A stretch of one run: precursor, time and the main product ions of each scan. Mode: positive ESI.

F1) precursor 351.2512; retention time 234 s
mz_values: [156.141, 160.019, 161.087, 178.013, 182.133, 183.042, 197.050, 216.112, 217.165, 298.333, 333.203, 333.252, 334.207, 349.195]
intensity_values: [0.108, 0.108, 0.110, 0.104, 0.104, 0.114, 0.116, 0.110, 0.106, 0.106, 1.000, 0.114, 0.232, 0.444]

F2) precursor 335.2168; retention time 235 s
mz_values: [73.085, 106.039, 132.060, 134.823, 156.096, 165.936, 178.021, 211.107, 234.028, 241.087, 289.136, 322.138, 330.692, 333.161]
intensity_values: [0.934, 0.738, 0.836, 0.836, 1.000, 0.754, 0.754, 0.754, 0.967, 0.787, 0.770, 0.803, 0.967, 0.836]

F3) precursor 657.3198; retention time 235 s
mz_values: [107.048, 123.044, 133.066, 149.058, 151.037, 153.055, 155.072, 157.065, 181.051, 182.055, 182.091, 185.126, 199.062, 289.180]
intensity_values: [0.102, 0.062, 0.047, 0.096, 0.059, 0.069, 0.054, 0.048, 1.000, 0.102, 0.048, 0.046, 0.068, 0.046]

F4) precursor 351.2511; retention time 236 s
mz_values: [99.044, 111.080, 119.082, 146.062, 216.115, 218.084, 229.129, 235.085, 290.062, 292.067, 305.170, 331.137, 333.204, 349.200]
intensity_values: [0.101, 0.113, 0.151, 0.126, 0.110, 0.106, 0.115, 0.129, 0.119, 0.117, 0.250, 0.137, 1.000, 0.314]

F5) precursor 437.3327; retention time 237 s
mz_values: [125.062, 138.089, 146.064, 222.063, 280.080, 311.903, 377.230, 378.235, 393.227, 409.231, 417.219, 419.276, 435.236, 435.262]
intensity_values: [0.152, 0.149, 0.149, 0.152, 0.171, 0.152, 0.213, 0.213, 0.163, 0.157, 0.163, 0.356, 1.000, 0.870]

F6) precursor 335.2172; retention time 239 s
mz_values: [108.020, 123.033, 127.053, 135.080, 145.105, 147.112, 155.065, 161.062, 187.113, 195.098, 216.053, 223.247, 231.217, 333.207]
intensity_values: [0.563, 0.597, 0.597, 0.586, 0.597, 0.575, 0.575, 1.000, 0.655, 0.736, 0.586, 0.597, 0.586, 0.736]

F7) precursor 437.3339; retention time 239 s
mz_values: [93.064, 124.112, 161.091, 164.117, 182.099, 236.108, 269.118, 335.186, 417.229, 419.274, 420.281, 435.152, 435.237, 435.265]
intensity_values: [0.183, 0.166, 0.244, 0.171, 0.186, 0.171, 0.166, 0.183, 0.259, 0.288, 0.189, 0.267, 1.000, 0.608]

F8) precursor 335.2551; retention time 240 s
mz_values: [105.075, 137.054, 142.029, 146.038, 150.059, 153.056, 165.069, 167.074, 176.079, 211.072, 226.976, 239.069, 303.102, 333.171]
intensity_values: [0.671, 0.695, 0.768, 1.000, 0.671, 0.598, 0.622, 0.963, 0.610, 0.683, 0.622, 0.598, 0.634, 0.902]

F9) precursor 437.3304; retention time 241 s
mz_values: [99.044, 111.081, 161.100, 197.083, 235.113, 247.070, 269.085, 279.161, 363.213, 419.235, 419.282, 421.250, 435.238, 435.270]
intensity_values: [0.206, 0.315, 0.206, 0.273, 0.196, 0.203, 0.213, 0.266, 0.220, 0.322, 0.297, 0.280, 0.833, 1.000]

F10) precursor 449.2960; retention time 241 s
mz_values: [103.054, 191.106, 225.106, 251.122, 251.156, 267.162, 293.168, 335.177, 349.201, 393.226, 432.233, 433.261, 434.293, 447.238]
intensity_values: [0.426, 0.539, 0.490, 0.788, 0.490, 0.575, 0.560, 0.638, 0.518, 0.986, 0.475, 1.000, 0.710, 0.610]

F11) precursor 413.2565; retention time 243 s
mz_values: [93.075, 107.088, 123.042, 135.080, 151.039, 152.046, 172.050, 177.128, 183.069, 199.060, 278.200, 357.173, 410.262, 411.263]
intensity_values: [0.691, 0.670, 0.804, 0.815, 1.000, 0.639, 0.567, 0.866, 0.835, 0.598, 0.629, 0.567, 0.711, 0.753]

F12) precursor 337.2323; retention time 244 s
mz_values: [68.908, 94.045, 107.048, 107.084, 111.012, 130.993, 167.070, 170.102, 237.102, 252.011, 287.760, 299.099, 319.188, 335.184]
intensity_values: [0.389, 0.360, 0.381, 0.396, 0.367, 0.403, 0.604, 0.345, 0.403, 0.360, 0.389, 0.367, 0.518, 1.000]

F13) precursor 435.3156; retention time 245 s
mz_values: [151.041, 159.114, 170.117, 233.114, 291.191, 297.221, 307.183, 319.147, 335.181, 417.257, 418.260, 419.270, 433.218, 433.255]
intensity_values: [0.456, 0.608, 0.437, 0.576, 0.513, 0.443, 0.532, 0.449, 0.728, 0.861, 0.443, 0.721, 0.779, 1.000]

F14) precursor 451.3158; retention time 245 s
mz_values: [167.071, 235.101, 251.123, 290.211, 333.194, 335.184, 336.188, 349.201, 377.196, 393.224, 433.250, 448.242, 448.293, 449.251]
intensity_values: [0.203, 0.163, 0.249, 0.185, 0.192, 1.000, 0.156, 0.170, 0.183, 0.280, 0.333, 0.159, 0.170, 0.672]

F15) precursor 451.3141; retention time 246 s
mz_values: [91.051, 191.107, 251.120, 333.166, 333.212, 334.170, 335.184, 336.183, 349.196, 378.187, 393.227, 394.228, 433.252, 449.252]
intensity_values: [0.138, 0.117, 0.135, 0.105, 0.103, 0.102, 1.000, 0.397, 0.168, 0.117, 0.182, 0.146, 0.135, 0.498]

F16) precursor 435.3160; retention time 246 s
mz_values: [93.069, 95.056, 226.120, 251.128, 251.160, 291.197, 331.122, 335.182, 337.189, 375.207, 417.259, 419.274, 433.218, 433.256]
intensity_values: [0.272, 0.280, 0.260, 0.297, 0.297, 0.297, 0.280, 0.541, 0.337, 0.342, 0.378, 0.638, 0.606, 1.000]

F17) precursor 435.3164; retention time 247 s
mz_values: [146.067, 190.109, 247.101, 251.125, 302.181, 311.215, 324.122, 335.184, 336.191, 337.248, 377.234, 417.268, 418.267, 433.247]
intensity_values: [0.282, 0.302, 0.307, 0.535, 0.376, 0.302, 0.292, 0.717, 0.396, 0.282, 0.579, 0.505, 0.386, 1.000]

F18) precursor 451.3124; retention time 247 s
mz_values: [125.096, 245.139, 251.127, 291.161, 292.161, 309.167, 335.183, 336.182, 349.204, 373.193, 393.219, 394.239, 433.260, 449.249]
intensity_values: [0.139, 0.161, 0.278, 0.197, 0.159, 0.346, 1.000, 0.233, 0.159, 0.153, 0.191, 0.165, 0.507, 0.525]

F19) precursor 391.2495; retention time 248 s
mz_values: [99.092, 110.041, 110.065, 116.080, 135.075, 137.063, 152.036, 169.091, 177.128, 181.051, 286.961, 373.195, 389.186, 389.214]
intensity_values: [0.430, 0.342, 0.342, 0.373, 0.336, 0.684, 0.411, 0.405, 0.386, 0.507, 0.329, 0.348, 1.000, 0.544]

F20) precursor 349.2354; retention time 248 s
mz_values: [115.053, 118.043, 124.052, 130.068, 151.082, 175.075, 181.126, 187.075, 223.125, 231.163, 251.127, 305.141, 331.188, 347.184]
intensity_values: [0.743, 0.554, 0.505, 0.505, 0.564, 0.584, 0.525, 0.505, 0.554, 0.554, 0.782, 0.554, 0.792, 1.000]

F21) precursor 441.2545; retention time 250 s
mz_values: [75.977, 80.887, 109.068, 124.989, 125.094, 157.102, 189.105, 195.096, 197.081, 204.085, 211.093, 261.109, 267.123, 269.173]
intensity_values: [0.220, 0.209, 0.202, 0.202, 0.241, 0.213, 0.301, 0.206, 0.433, 0.223, 0.301, 1.000, 0.390, 0.216]

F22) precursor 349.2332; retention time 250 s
mz_values: [103.058, 117.081, 125.060, 153.073, 158.997, 182.983, 189.044, 202.084, 220.109, 256.139, 261.008, 298.189, 315.192, 347.181]
intensity_values: [0.938, 0.877, 0.846, 0.846, 0.754, 0.877, 0.784, 0.846, 1.000, 0.815, 0.877, 0.861, 0.800, 0.861]

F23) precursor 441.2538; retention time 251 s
mz_values: [103.052, 115.050, 120.043, 125.100, 184.030, 191.078, 205.134, 231.121, 238.126, 245.122, 261.109, 267.119, 278.090, 318.189]
intensity_values: [0.204, 0.254, 0.197, 0.207, 0.211, 0.197, 0.197, 0.271, 0.261, 0.282, 1.000, 0.268, 0.200, 0.197]

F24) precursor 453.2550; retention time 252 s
mz_values: [131.085, 209.075, 209.130, 251.127, 251.980, 261.113, 265.117, 293.136, 335.182, 350.247, 393.215, 433.259, 450.252, 451.266]
intensity_values: [0.127, 0.219, 0.112, 0.292, 0.111, 0.134, 0.134, 0.130, 0.141, 0.112, 0.130, 0.266, 0.121, 1.000]

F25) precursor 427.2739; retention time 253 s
mz_values: [97.065, 119.086, 162.068, 165.051, 169.086, 195.098, 211.096, 217.143, 217.189, 222.116, 227.132, 239.129, 267.122, 425.249]
intensity_values: [0.577, 0.766, 0.667, 0.892, 0.829, 1.000, 0.595, 0.757, 0.559, 0.577, 0.685, 0.946, 0.892, 0.658]

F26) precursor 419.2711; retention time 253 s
mz_values: [97.102, 111.079, 125.096, 157.086, 158.093, 167.074, 209.144, 213.111, 227.125, 231.124, 245.136, 383.205, 401.224, 417.239]
intensity_values: [0.226, 0.241, 0.267, 0.270, 0.161, 0.168, 0.195, 0.577, 1.000, 0.239, 0.321, 0.166, 0.228, 0.267]

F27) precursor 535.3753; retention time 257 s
mz_values: [166.081, 193.124, 233.112, 251.132, 292.153, 305.168, 309.166, 351.172, 421.248, 433.258, 473.277, 517.310, 533.305, 533.371]
intensity_values: [0.227, 0.265, 0.230, 0.225, 0.220, 0.192, 0.387, 0.182, 0.180, 0.210, 0.192, 0.207, 1.000, 0.252]

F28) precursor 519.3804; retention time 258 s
mz_values: [175.146, 261.114, 307.148, 319.172, 335.188, 361.213, 365.215, 461.286, 501.264, 501.312, 502.278, 517.274, 517.309, 519.384]
intensity_values: [0.416, 0.367, 0.310, 0.288, 0.345, 0.385, 0.305, 0.323, 0.474, 0.562, 0.314, 1.000, 0.438, 0.292]

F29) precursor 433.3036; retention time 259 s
mz_values: [56.928, 147.046, 163.044, 167.073, 181.049, 181.087, 191.185, 317.177, 324.091, 347.223, 391.230, 417.263, 419.233, 431.199]
intensity_values: [0.451, 0.887, 0.514, 0.542, 1.000, 0.423, 0.423, 0.430, 0.416, 0.493, 0.423, 0.549, 0.493, 0.437]

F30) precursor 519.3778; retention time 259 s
mz_values: [105.066, 110.067, 202.170, 207.133, 225.116, 249.145, 251.120, 261.108, 335.319, 363.217, 417.220, 433.251, 501.279, 517.293]
intensity_values: [0.941, 0.345, 0.380, 0.380, 0.456, 0.561, 0.666, 0.433, 0.351, 0.427, 0.398, 0.544, 0.550, 1.000]

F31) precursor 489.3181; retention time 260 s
mz_values: [117.069, 121.105, 157.101, 227.132, 243.026, 245.136, 261.112, 265.139, 301.161, 335.184, 377.207, 435.240, 455.245, 487.252]
intensity_values: [0.234, 0.237, 0.217, 0.403, 0.203, 0.486, 0.197, 0.357, 0.371, 1.000, 0.206, 0.223, 0.197, 0.206]

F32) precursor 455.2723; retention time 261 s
mz_values: [97.098, 125.097, 171.101, 211.093, 212.096, 213.062, 245.074, 245.137, 246.139, 267.121, 268.124, 283.087, 319.154, 453.270]
intensity_values: [0.118, 0.164, 0.114, 0.510, 0.103, 0.119, 0.092, 0.442, 0.097, 1.000, 0.172, 0.105, 0.102, 0.097]

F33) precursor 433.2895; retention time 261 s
mz_values: [97.100, 107.084, 125.095, 126.100, 153.092, 171.101, 172.101, 189.111, 227.128, 228.130, 245.137, 246.142, 397.223, 415.228]
intensity_values: [0.291, 0.185, 0.446, 0.089, 0.110, 0.578, 0.103, 0.075, 1.000, 0.146, 0.750, 0.106, 0.079, 0.099]

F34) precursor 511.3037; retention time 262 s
mz_values: [109.066, 145.102, 149.096, 171.099, 211.101, 217.136, 261.108, 267.123, 285.128, 323.155, 471.239, 509.230, 509.263, 509.305]
intensity_values: [0.339, 1.000, 0.477, 0.374, 0.345, 0.356, 0.494, 0.954, 0.500, 0.431, 0.368, 0.742, 0.540, 0.701]

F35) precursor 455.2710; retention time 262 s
mz_values: [101.063, 107.081, 123.087, 132.083, 165.086, 171.099, 211.094, 218.269, 245.136, 267.120, 268.131, 275.162, 345.116, 389.125]
intensity_values: [0.261, 0.302, 0.193, 0.363, 0.214, 0.234, 0.441, 0.190, 0.285, 1.000, 0.393, 0.197, 0.217, 0.190]

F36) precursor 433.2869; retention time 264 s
mz_values: [97.102, 107.086, 125.097, 135.082, 153.092, 171.102, 189.114, 227.128, 228.130, 245.138, 246.141, 397.222, 398.222, 415.232]
intensity_values: [0.104, 0.067, 0.236, 0.047, 0.135, 0.445, 0.075, 1.000, 0.114, 0.511, 0.057, 0.053, 0.066, 0.110]

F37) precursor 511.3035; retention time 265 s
mz_values: [109.065, 112.056, 139.044, 151.072, 181.091, 211.094, 235.130, 245.138, 267.120, 268.121, 297.181, 323.161, 509.253, 509.300]
intensity_values: [0.392, 0.332, 0.387, 0.301, 0.337, 0.367, 0.513, 0.312, 1.000, 0.412, 0.332, 0.392, 0.553, 0.854]

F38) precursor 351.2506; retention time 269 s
mz_values: [128.061, 142.083, 147.122, 177.057, 189.063, 201.040, 257.142, 268.140, 299.075, 304.200, 312.170, 333.208, 334.198, 349.193]
intensity_values: [0.833, 0.833, 1.000, 0.850, 0.784, 0.750, 0.767, 0.833, 0.817, 0.784, 0.750, 0.850, 0.884, 0.867]

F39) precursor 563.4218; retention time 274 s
mz_values: [155.089, 233.104, 251.124, 267.153, 321.108, 335.187, 375.167, 445.253, 447.266, 449.281, 479.263, 505.317, 547.357, 561.339]
intensity_values: [0.270, 0.453, 0.291, 0.302, 0.253, 0.365, 0.302, 0.291, 0.340, 0.445, 0.259, 0.256, 0.449, 1.000]

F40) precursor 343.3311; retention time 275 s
mz_values: [130.072, 158.103, 163.075, 163.110, 173.108, 175.112, 219.086, 240.063, 240.232, 241.240, 254.188, 260.186, 265.075, 271.999]
intensity_values: [0.047, 0.048, 0.116, 0.059, 0.045, 0.047, 0.047, 0.047, 1.000, 0.142, 0.047, 0.052, 0.046, 0.047]

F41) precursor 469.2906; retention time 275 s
mz_values: [108.092, 111.982, 123.069, 143.086, 147.116, 181.094, 195.123, 197.092, 277.209, 452.213, 466.255, 467.213, 467.255, 467.310]
intensity_values: [0.509, 0.529, 0.567, 0.567, 0.654, 0.509, 0.509, 0.500, 0.548, 0.519, 0.558, 0.788, 1.000, 0.538]

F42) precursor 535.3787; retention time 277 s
mz_values: [104.106, 125.005, 184.074, 191.106, 193.121, 249.145, 261.109, 277.184, 335.180, 393.224, 419.239, 420.242, 533.305, 535.380]
intensity_values: [0.255, 0.228, 0.531, 0.275, 0.180, 0.196, 0.176, 0.176, 0.232, 0.226, 1.000, 0.200, 0.802, 0.238]

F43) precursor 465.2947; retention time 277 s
mz_values: [99.044, 105.066, 109.072, 123.080, 135.119, 146.924, 171.102, 210.267, 228.164, 251.135, 255.080, 267.151, 306.128, 463.263]
intensity_values: [0.774, 0.916, 0.702, 1.000, 0.988, 0.702, 0.786, 0.714, 0.750, 0.714, 0.786, 0.798, 0.750, 1.000]

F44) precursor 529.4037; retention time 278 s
mz_values: [109.099, 127.954, 131.088, 133.106, 168.175, 170.122, 185.111, 204.111, 213.881, 221.101, 263.107, 417.231, 513.286, 515.293]
intensity_values: [0.892, 0.906, 0.797, 0.892, 0.852, 0.757, 0.811, 0.784, 0.743, 0.797, 0.743, 0.906, 0.784, 1.000]

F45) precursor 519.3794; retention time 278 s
mz_values: [107.055, 107.086, 249.156, 260.170, 277.105, 333.177, 333.226, 375.253, 403.240, 431.268, 501.324, 503.336, 517.277, 517.311]
intensity_values: [0.263, 0.342, 0.356, 0.313, 0.284, 0.406, 0.255, 0.428, 0.360, 0.291, 0.252, 0.338, 0.583, 1.000]

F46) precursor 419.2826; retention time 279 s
mz_values: [79.087, 127.857, 162.050, 176.901, 224.053, 229.150, 245.135, 249.147, 250.196, 303.178, 316.184, 399.237, 401.241, 417.245]
intensity_values: [0.613, 0.645, 0.656, 0.634, 0.592, 0.699, 0.742, 0.968, 0.667, 0.645, 0.592, 0.602, 0.925, 1.000]

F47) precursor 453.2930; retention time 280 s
mz_values: [107.085, 149.109, 151.094, 153.127, 167.109, 171.117, 190.120, 245.111, 314.708, 351.214, 365.190, 433.252, 451.264, 451.293]
intensity_values: [0.463, 0.339, 0.358, 0.352, 0.333, 0.463, 0.333, 0.346, 0.383, 0.457, 0.463, 0.383, 1.000, 0.512]

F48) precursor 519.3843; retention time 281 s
mz_values: [149.096, 191.105, 207.088, 291.151, 335.178, 349.214, 403.222, 418.275, 419.241, 461.258, 501.301, 502.329, 503.338, 517.313]
intensity_values: [0.209, 0.224, 0.293, 0.227, 0.274, 0.287, 0.249, 0.268, 0.252, 0.274, 0.336, 0.249, 0.492, 1.000]

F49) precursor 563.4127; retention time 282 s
mz_values: [117.032, 151.035, 171.100, 177.055, 189.094, 227.131, 279.161, 397.234, 405.207, 415.225, 447.271, 543.309, 547.367, 561.340]
intensity_values: [0.249, 0.216, 0.330, 0.487, 0.316, 0.324, 0.230, 0.208, 0.230, 0.205, 0.395, 0.216, 0.265, 1.000]

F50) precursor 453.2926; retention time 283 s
mz_values: [119.088, 131.086, 138.089, 145.104, 163.112, 177.128, 181.158, 207.142, 207.929, 209.106, 211.026, 285.128, 383.194, 451.260]
intensity_values: [0.236, 0.236, 0.240, 0.336, 0.314, 0.249, 0.240, 0.257, 0.236, 0.271, 0.244, 0.249, 0.301, 1.000]

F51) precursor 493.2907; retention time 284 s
mz_values: [105.068, 163.112, 193.117, 200.848, 223.131, 231.184, 249.108, 251.123, 261.140, 265.145, 281.138, 292.032, 351.211, 491.294]
intensity_values: [0.796, 0.690, 0.743, 0.558, 0.876, 0.513, 1.000, 0.602, 0.513, 0.770, 0.540, 0.602, 0.602, 0.858]

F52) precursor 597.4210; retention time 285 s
mz_values: [99.046, 176.018, 181.126, 210.108, 227.129, 267.117, 334.222, 365.140, 379.215, 409.257, 410.245, 560.143, 595.289, 595.339]
intensity_values: [0.453, 0.344, 0.537, 0.349, 0.385, 0.375, 0.359, 0.500, 0.552, 0.948, 0.510, 0.354, 0.542, 1.000]

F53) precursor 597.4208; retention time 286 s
mz_values: [163.112, 171.099, 191.072, 207.132, 209.078, 329.215, 343.156, 349.188, 353.227, 377.183, 409.249, 410.254, 537.289, 595.345]
intensity_values: [0.338, 0.511, 0.299, 0.299, 0.316, 0.281, 0.316, 0.325, 0.459, 0.294, 0.619, 0.325, 0.277, 1.000]

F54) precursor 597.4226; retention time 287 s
mz_values: [223.797, 254.902, 267.121, 335.215, 339.180, 353.218, 367.181, 367.210, 379.210, 437.248, 579.353, 594.336, 595.334, 595.368]
intensity_values: [0.345, 0.355, 0.472, 0.386, 0.426, 0.386, 0.345, 0.441, 0.695, 0.340, 0.508, 0.518, 1.000, 0.477]

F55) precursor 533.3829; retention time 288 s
mz_values: [104.107, 124.998, 135.076, 143.073, 184.072, 193.128, 251.127, 333.200, 335.211, 336.194, 361.172, 361.223, 475.304, 531.295]
intensity_values: [0.260, 0.218, 0.246, 0.238, 0.213, 0.213, 0.224, 0.210, 0.345, 0.213, 0.276, 0.221, 0.207, 1.000]

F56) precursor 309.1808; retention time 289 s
mz_values: [91.054, 102.046, 105.070, 115.054, 119.050, 122.039, 128.063, 147.045, 165.068, 178.077, 179.084, 207.081, 218.072, 235.075]
intensity_values: [0.265, 0.346, 0.395, 0.723, 0.505, 0.297, 0.400, 0.822, 0.385, 1.000, 0.383, 0.482, 0.272, 0.703]

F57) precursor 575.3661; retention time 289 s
mz_values: [111.080, 125.097, 171.101, 213.111, 227.128, 228.130, 277.181, 335.217, 387.205, 401.221, 519.290, 521.314, 573.323, 573.363]
intensity_values: [0.341, 0.561, 0.553, 0.919, 1.000, 0.428, 0.374, 0.450, 0.428, 0.392, 0.583, 0.385, 0.645, 0.388]

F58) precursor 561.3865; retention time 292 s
mz_values: [125.095, 153.093, 157.085, 171.103, 172.102, 227.129, 231.118, 245.137, 369.224, 383.203, 401.224, 544.326, 545.341, 559.322]
intensity_values: [0.240, 0.500, 0.502, 0.628, 0.260, 1.000, 0.282, 0.688, 0.262, 0.300, 0.381, 0.295, 0.329, 0.770]

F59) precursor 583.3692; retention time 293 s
mz_values: [111.079, 119.082, 171.104, 198.084, 211.091, 261.119, 322.174, 395.203, 396.208, 409.218, 410.218, 423.206, 437.214, 581.319]
intensity_values: [0.267, 0.401, 0.469, 0.261, 0.245, 0.227, 0.233, 1.000, 0.363, 0.264, 0.261, 0.342, 0.221, 0.513]

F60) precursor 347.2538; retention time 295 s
mz_values: [95.122, 107.090, 119.085, 157.101, 185.081, 189.126, 209.118, 227.174, 277.129, 285.192, 291.224, 311.225, 345.157, 345.201]
intensity_values: [0.584, 0.535, 0.554, 0.525, 0.643, 0.594, 0.535, 0.673, 0.535, 0.812, 1.000, 0.515, 0.554, 0.921]

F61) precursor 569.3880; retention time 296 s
mz_values: [97.106, 109.066, 135.077, 143.092, 153.090, 171.102, 213.123, 382.234, 409.220, 417.245, 566.368, 567.261, 567.305, 567.346]
intensity_values: [0.376, 0.365, 0.472, 0.495, 0.360, 0.388, 0.371, 0.438, 1.000, 0.455, 0.365, 0.427, 0.680, 0.871]

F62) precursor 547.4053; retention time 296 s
mz_values: [107.088, 125.094, 171.100, 193.118, 227.128, 245.136, 277.138, 359.247, 367.232, 369.223, 387.234, 447.271, 529.327, 545.342]
intensity_values: [0.435, 0.252, 1.000, 0.585, 0.343, 0.261, 0.278, 0.454, 0.284, 0.353, 0.372, 0.258, 0.337, 0.575]

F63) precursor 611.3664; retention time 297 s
mz_values: [125.096, 173.092, 193.078, 197.080, 211.093, 213.111, 227.128, 249.106, 423.197, 424.203, 437.214, 438.211, 609.329, 609.364]
intensity_values: [0.204, 0.113, 0.177, 0.251, 0.457, 0.163, 0.235, 0.120, 1.000, 0.404, 0.561, 0.107, 0.194, 0.126]

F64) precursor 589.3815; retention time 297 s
mz_values: [125.096, 139.076, 153.091, 171.101, 213.112, 227.127, 228.131, 245.137, 383.205, 397.222, 401.219, 415.231, 553.305, 571.304]
intensity_values: [0.340, 0.249, 0.396, 0.658, 0.519, 1.000, 0.256, 0.376, 0.494, 0.374, 0.649, 0.244, 0.280, 0.260]

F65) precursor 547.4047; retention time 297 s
mz_values: [125.095, 145.110, 153.088, 171.099, 227.129, 249.109, 255.100, 275.160, 349.197, 359.245, 389.236, 529.341, 545.299, 545.343]
intensity_values: [0.384, 0.281, 0.456, 0.376, 0.342, 0.316, 0.300, 0.285, 0.308, 0.281, 0.445, 0.281, 0.506, 1.000]

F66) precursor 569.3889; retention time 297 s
mz_values: [99.048, 125.095, 145.095, 171.103, 179.113, 227.125, 261.114, 267.157, 279.164, 293.206, 369.215, 566.363, 567.267, 567.345]
intensity_values: [0.266, 0.389, 0.511, 0.572, 0.297, 0.362, 0.323, 0.371, 0.279, 0.306, 0.271, 0.493, 0.288, 1.000]

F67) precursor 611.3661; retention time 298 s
mz_values: [125.095, 171.103, 189.097, 197.079, 211.094, 212.099, 333.203, 415.231, 423.197, 424.205, 437.212, 438.214, 609.316, 609.382]
intensity_values: [0.234, 0.214, 0.192, 0.192, 0.421, 0.202, 0.190, 0.285, 0.965, 0.438, 1.000, 0.285, 0.494, 0.367]

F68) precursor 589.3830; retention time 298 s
mz_values: [97.098, 125.095, 153.092, 157.086, 171.101, 213.113, 227.128, 228.128, 383.206, 397.218, 401.216, 415.237, 553.298, 571.310]
intensity_values: [0.210, 0.195, 0.195, 0.213, 0.372, 0.577, 1.000, 0.229, 0.280, 0.163, 0.334, 0.226, 0.156, 0.195]

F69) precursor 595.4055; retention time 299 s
mz_values: [209.120, 211.094, 227.124, 251.122, 265.148, 275.196, 293.135, 351.210, 353.227, 377.200, 407.237, 409.259, 581.296, 593.326]
intensity_values: [0.405, 0.344, 0.420, 0.380, 0.380, 0.456, 0.441, 0.661, 0.472, 0.615, 0.415, 0.410, 0.364, 1.000]

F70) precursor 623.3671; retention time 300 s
mz_values: [125.097, 153.092, 209.079, 210.079, 211.092, 227.129, 267.113, 380.245, 435.198, 436.205, 436.278, 437.213, 620.385, 621.395]
intensity_values: [0.263, 0.263, 0.471, 0.227, 0.420, 0.367, 0.238, 0.218, 0.737, 0.216, 0.218, 1.000, 0.471, 0.451]

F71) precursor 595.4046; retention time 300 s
mz_values: [125.094, 143.085, 165.089, 171.108, 177.057, 211.097, 227.131, 277.249, 335.232, 351.209, 409.219, 409.254, 437.214, 593.329]
intensity_values: [0.330, 0.386, 0.344, 0.344, 0.313, 0.549, 0.382, 0.313, 0.302, 0.497, 1.000, 0.358, 0.681, 0.868]

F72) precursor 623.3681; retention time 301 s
mz_values: [125.094, 209.077, 211.096, 225.108, 227.124, 249.118, 336.246, 393.228, 435.195, 435.259, 437.219, 620.389, 621.311, 621.397]
intensity_values: [0.554, 0.637, 0.363, 0.368, 0.451, 0.363, 0.368, 0.487, 1.000, 0.368, 0.938, 0.482, 0.368, 0.508]

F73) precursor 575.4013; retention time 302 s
mz_values: [97.105, 107.085, 125.097, 171.100, 227.127, 245.138, 246.144, 293.208, 369.227, 387.240, 397.220, 539.322, 573.301, 573.328]
intensity_values: [0.332, 0.347, 0.419, 0.893, 1.000, 0.382, 0.327, 0.246, 0.303, 0.356, 0.279, 0.199, 0.215, 0.294]

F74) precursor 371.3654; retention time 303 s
mz_values: [109.099, 111.885, 121.073, 129.065, 135.077, 153.048, 181.072, 183.098, 212.105, 225.084, 246.217, 268.263, 269.196, 269.265]
intensity_values: [0.099, 0.062, 0.052, 0.051, 0.056, 0.053, 0.052, 0.060, 0.065, 0.052, 0.061, 1.000, 0.059, 0.181]

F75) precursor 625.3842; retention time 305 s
mz_values: [97.102, 105.069, 107.084, 111.083, 125.096, 171.102, 211.094, 212.098, 227.130, 415.232, 437.215, 438.215, 439.213, 623.308]
intensity_values: [0.162, 0.067, 0.148, 0.067, 0.251, 0.170, 0.594, 0.078, 0.359, 0.104, 1.000, 0.396, 0.126, 0.101]

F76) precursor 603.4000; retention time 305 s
mz_values: [107.085, 125.096, 153.090, 171.101, 227.127, 228.130, 245.138, 379.210, 397.221, 398.227, 415.233, 416.239, 567.313, 603.394]
intensity_values: [0.115, 0.368, 0.342, 0.516, 1.000, 0.152, 0.121, 0.115, 0.633, 0.155, 0.495, 0.110, 0.128, 0.109]

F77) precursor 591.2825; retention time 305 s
mz_values: [115.052, 137.060, 138.064, 143.085, 144.056, 145.064, 175.073, 177.055, 189.090, 203.107, 205.050, 205.093, 247.062, 589.321]
intensity_values: [0.249, 1.000, 0.336, 0.304, 0.272, 0.355, 0.581, 0.270, 0.245, 0.284, 0.666, 0.233, 0.588, 0.304]

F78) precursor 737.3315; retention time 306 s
mz_values: [137.060, 177.057, 178.056, 184.078, 225.125, 270.793, 299.150, 307.152, 331.191, 359.680, 379.209, 391.253, 543.195, 544.203]
intensity_values: [0.650, 0.974, 0.778, 0.641, 0.615, 0.564, 0.564, 0.684, 0.863, 0.556, 0.684, 0.735, 1.000, 0.547]

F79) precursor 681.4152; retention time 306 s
mz_values: [107.082, 109.097, 135.079, 184.072, 211.107, 227.127, 267.119, 337.108, 365.247, 374.196, 405.217, 493.237, 679.324, 679.412]
intensity_values: [0.455, 0.408, 0.408, 0.550, 0.518, 0.581, 1.000, 0.382, 0.440, 0.398, 0.382, 0.932, 0.534, 0.607]

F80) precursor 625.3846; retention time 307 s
mz_values: [97.101, 125.096, 171.112, 172.106, 189.126, 211.094, 212.100, 227.127, 228.132, 415.234, 437.213, 438.219, 451.230, 623.306]
intensity_values: [0.085, 0.118, 0.064, 0.068, 0.069, 0.423, 0.092, 0.270, 0.079, 0.084, 1.000, 0.249, 0.085, 0.070]

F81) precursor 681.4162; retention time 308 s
mz_values: [107.084, 165.120, 169.091, 184.074, 191.103, 193.116, 211.092, 267.118, 365.135, 369.263, 437.217, 493.247, 525.328, 679.389]
intensity_values: [0.366, 0.296, 0.398, 0.634, 0.672, 0.347, 0.546, 0.903, 1.000, 0.463, 0.996, 0.996, 0.324, 0.449]

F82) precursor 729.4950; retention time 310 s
mz_values: [95.081, 135.084, 171.103, 177.054, 185.096, 201.099, 387.184, 519.317, 527.322, 541.306, 561.343, 725.395, 727.406, 727.455]
intensity_values: [0.481, 0.463, 0.506, 0.469, 0.500, 0.450, 0.481, 0.463, 0.619, 0.569, 0.631, 0.450, 1.000, 0.613]

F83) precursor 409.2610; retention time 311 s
mz_values: [121.070, 147.119, 151.077, 155.089, 164.974, 167.114, 215.051, 225.108, 263.094, 267.086, 293.131, 320.210, 347.202, 389.266]
intensity_values: [1.000, 0.968, 0.839, 0.904, 0.904, 0.806, 0.951, 0.839, 0.887, 0.871, 0.806, 0.823, 0.855, 0.823]

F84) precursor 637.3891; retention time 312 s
mz_values: [171.115, 254.083, 275.203, 317.164, 321.198, 393.200, 411.229, 423.214, 449.216, 459.238, 463.228, 618.375, 634.364, 635.377]
intensity_values: [0.675, 0.577, 0.651, 0.821, 0.911, 0.813, 0.577, 0.561, 0.561, 0.634, 0.561, 0.691, 0.740, 1.000]

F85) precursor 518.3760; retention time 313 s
mz_values: [86.870, 104.106, 105.068, 124.995, 133.040, 184.072, 185.135, 261.107, 289.199, 293.176, 349.192, 461.291, 515.372, 516.317]
intensity_values: [0.572, 0.710, 0.555, 0.718, 0.521, 1.000, 0.769, 0.547, 0.539, 0.675, 0.735, 0.581, 0.932, 0.598]

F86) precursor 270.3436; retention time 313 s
mz_values: [63.059, 93.071, 101.890, 119.085, 135.137, 141.082, 154.839, 156.172, 158.065, 158.191, 159.059, 159.196, 167.142, 249.084]
intensity_values: [0.316, 0.329, 0.329, 0.354, 0.285, 0.253, 0.278, 0.285, 0.260, 1.000, 0.285, 0.266, 0.278, 0.291]

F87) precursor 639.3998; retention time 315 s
mz_values: [139.075, 139.115, 171.099, 183.101, 211.094, 225.108, 410.268, 437.214, 451.231, 452.234, 581.258, 636.355, 637.390, 637.433]
intensity_values: [0.402, 0.491, 0.898, 0.407, 1.000, 0.495, 0.411, 0.748, 0.907, 0.762, 0.425, 0.533, 0.397, 0.379]

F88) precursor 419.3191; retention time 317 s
mz_values: [60.961, 95.050, 111.063, 161.079, 161.088, 181.102, 201.165, 223.090, 224.014, 247.069, 249.138, 280.170, 301.128, 417.259]
intensity_values: [0.694, 0.553, 0.600, 0.753, 0.600, 0.553, 0.624, 1.000, 0.624, 0.588, 0.565, 0.588, 0.588, 0.871]

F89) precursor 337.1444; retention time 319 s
mz_values: [77.975, 91.057, 104.013, 105.032, 121.019, 149.059, 160.990, 167.035, 173.063, 179.000, 189.025, 196.111, 249.042, 329.031]
intensity_values: [0.331, 0.345, 0.345, 1.000, 0.331, 0.331, 0.964, 0.388, 0.324, 0.360, 0.424, 0.388, 0.331, 0.374]

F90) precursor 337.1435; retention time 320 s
mz_values: [90.110, 92.935, 105.032, 128.882, 142.081, 149.063, 160.993, 161.127, 178.998, 189.096, 195.012, 249.153, 292.233, 329.255]
intensity_values: [0.237, 0.273, 1.000, 0.242, 0.278, 0.429, 0.581, 0.227, 0.227, 0.227, 0.232, 0.252, 0.237, 0.268]

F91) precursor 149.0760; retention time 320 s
mz_values: [67.020, 105.035, 106.037, 138.038]
intensity_values: [0.132, 1.000, 0.463, 0.106]

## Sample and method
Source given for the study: LapTop
Instrument: maXis
Study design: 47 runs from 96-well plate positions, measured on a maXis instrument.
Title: LapTop v2
